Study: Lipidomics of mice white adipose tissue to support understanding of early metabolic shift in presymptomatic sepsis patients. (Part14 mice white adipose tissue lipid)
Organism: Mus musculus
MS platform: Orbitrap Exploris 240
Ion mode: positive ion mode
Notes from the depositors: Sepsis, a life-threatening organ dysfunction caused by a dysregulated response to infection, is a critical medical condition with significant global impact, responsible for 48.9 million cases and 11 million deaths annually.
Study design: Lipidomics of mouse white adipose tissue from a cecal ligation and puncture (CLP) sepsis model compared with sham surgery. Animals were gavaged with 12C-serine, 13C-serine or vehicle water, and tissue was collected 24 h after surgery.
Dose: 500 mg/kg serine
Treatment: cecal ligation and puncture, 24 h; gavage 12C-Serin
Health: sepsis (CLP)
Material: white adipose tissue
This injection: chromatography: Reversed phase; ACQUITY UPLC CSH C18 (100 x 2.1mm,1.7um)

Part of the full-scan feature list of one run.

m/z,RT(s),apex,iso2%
453.254,190,3.1e5,-
947.206,190,3.1e5,-
771.672,190,2.8e5,-
559.397,190,2.6e5,-
1126.713,190,2.5e5,-
304.300,190,2.4e5,-
726.612,190,2.4e5,-
600.468,190,2.3e5,-
424.363,190,2.2e5,-
616.462,190,2.1e5,-
382.285,190,2.1e5,-
361.366,190,2.1e5,-
543.192,190,2.0e5,-
614.484,190,2.0e5,-
785.599,191,1.9e6,34
679.519,191,1.8e6,11
427.290,191,1.7e6,-
983.708,191,1.6e6,-
694.483,191,1.5e6,19
805.056,191,1.1e6,-
1120.868,191,1.1e6,-
763.053,191,1.0e6,-
744.585,191,1.0e6,-
549.454,191,9.5e5,-
760.647,191,9.3e5,-
697.491,191,8.5e5,38
854.488,191,8.0e5,-
923.739,191,7.4e5,-
1081.763,191,7.2e5,-
1149.856,191,7.1e5,-
1067.745,191,6.8e5,-
1021.848,191,6.8e5,55
961.180,191,6.4e5,-
740.092,191,6.2e5,-
459.240,191,6.1e5,-
461.241,191,6.1e5,49
203.086,191,5.4e5,-
663.541,191,5.2e5,93
376.342,191,5.1e5,-
707.604,191,4.9e5,-
1102.809,191,4.8e5,-
1137.749,191,4.8e5,-
923.657,191,4.7e5,-
895.585,191,4.5e5,-
1106.892,191,4.5e5,-
1306.093,191,4.4e5,-
1087.833,191,4.4e5,-
565.430,191,3.9e5,-
449.212,191,3.8e5,-
779.442,191,3.8e5,-
890.465,191,3.8e5,-
451.211,191,3.7e5,-
1107.790,191,3.7e5,-
1061.787,191,3.7e5,-
806.570,191,3.4e5,-
339.183,191,3.3e5,-
1053.795,191,3.1e5,-
345.275,191,3.1e5,-
806.512,191,3.1e5,-
484.295,191,3.1e5,-
1488.169,191,3.0e5,-
725.610,191,3.0e5,-
916.666,191,2.8e5,-
382.205,191,2.8e5,-
1105.895,191,2.8e5,-
547.397,191,2.7e5,-
378.209,191,2.6e5,-
923.154,191,2.5e5,-
755.567,191,2.5e5,-
382.317,191,2.3e5,-
503.326,191,2.2e5,-
533.280,191,2.2e5,-
227.448,191,2.2e5,-
849.518,191,1.9e5,-
794.408,191,1.9e5,-
572.436,191,1.8e5,-
893.547,191,1.8e5,-
476.306,191,1.7e5,-
236.168,191,4.6e5,-
447.261,191,3.9e5,-
947.786,191,3.2e5,-
1344.040,191,2.7e5,-
473.324,191,2.4e5,-
1167.785,191,2.0e5,-
782.579,191,1.9e5,-
765.467,191,1.9e5,-
785.548,192,4.3e5,-
690.140,192,3.5e5,59
1472.197,192,3.1e5,-
666.534,192,2.8e5,-
769.649,192,2.6e5,-
527.220,192,2.5e5,-
848.516,192,2.2e5,-
760.464,192,1.8e5,-
571.397,193,1.3e6,10
371.240,193,1.2e6,-
649.535,193,3.0e5,-
778.437,193,2.5e5,-
777.233,193,2.2e5,-
764.606,193,2.2e5,-
816.575,193,2.1e5,-
554.442,193,1.9e5,-
495.229,193,1.8e5,-
769.575,193,1.9e6,13
566.441,193,1.4e6,11
396.232,193,1.1e6,-
765.605,193,1.1e6,-
511.256,193,6.2e5,-
549.355,193,5.7e5,-
783.663,193,5.0e5,-
768.577,193,4.8e5,-
587.370,193,4.0e5,-
336.326,193,3.5e5,-
654.332,193,3.2e5,-
814.559,193,3.2e5,-
781.577,193,3.2e5,-
274.274,193,2.9e5,-
1113.887,193,2.9e5,-
850.251,193,1.8e5,-
798.700,193,1.8e5,-
998.717,193,1.8e5,-
1020.700,193,1.8e5,-
788.543,194,7.1e5,-
593.158,194,6.5e5,-
594.158,194,4.1e5,-
493.389,194,3.9e5,-
526.431,194,2.7e5,-
481.331,194,2.2e5,-
229.143,194,2.0e5,-
593.440,194,1.8e5,-
553.408,194,1.7e5,-
531.405,194,1.7e5,-
1006.719,194,1.7e5,-
429.089,195,1.5e6,19
505.178,195,5.8e5,28
449.115,195,5.1e5,-
468.390,195,2.3e5,-
773.609,195,1.7e5,-
579.106,195,1.7e5,-
550.236,195,9.5e5,25
523.096,195,3.9e5,-
595.134,195,3.4e5,-
564.250,195,2.7e5,-
482.405,195,2.6e5,-
665.497,195,2.2e5,-
710.394,195,1.8e5,-
549.416,195,1.7e5,-
658.204,196,1.3e6,43
635.129,196,6.5e5,45
556.459,196,6.0e5,-
686.235,196,5.9e5,37
672.219,196,5.1e5,39
651.102,196,2.6e5,-
582.208,197,1.5e6,32
503.108,197,1.4e6,26
447.099,197,1.3e6,24
537.148,197,4.3e5,45
575.105,197,4.0e5,-
391.284,197,3.8e5,-
594.473,197,3.0e5,-
464.374,197,2.2e5,-
440.358,197,2.0e5,-
559.132,197,6.4e5,36
596.223,197,5.4e5,41
415.037,197,3.8e5,-
512.448,197,3.1e5,-
438.379,197,2.6e5,-
834.736,197,2.6e5,-
576.106,197,2.5e5,-
577.104,197,2.2e5,-
701.527,197,1.8e5,-
656.226,198,6.2e5,-
568.192,198,4.6e5,34
337.274,198,4.6e5,-
524.130,198,4.6e5,-
507.103,198,3.9e5,-
525.130,198,2.6e5,-
684.257,198,1.8e5,-
465.298,199,1.7e5,-
630.195,199,1.7e6,14
611.168,199,1.0e6,42
521.118,199,9.7e5,-
449.324,199,6.9e5,-
522.117,199,5.6e5,-
778.209,199,5.1e5,56
523.116,199,3.1e5,-
764.158,199,2.7e5,49
688.160,199,2.7e5,-
431.068,199,2.0e5,-
689.161,199,2.0e5,-
452.395,200,1.8e5,-
776.232,200,2.7e5,-
409.271,200,2.1e5,-
251.047,200,2.1e5,-
242.121,200,1.9e5,-
241.180,200,1.7e5,-
295.263,201,1.9e6,3
263.237,201,1.8e6,-
423.308,201,1.4e6,-
312.290,201,1.1e6,-
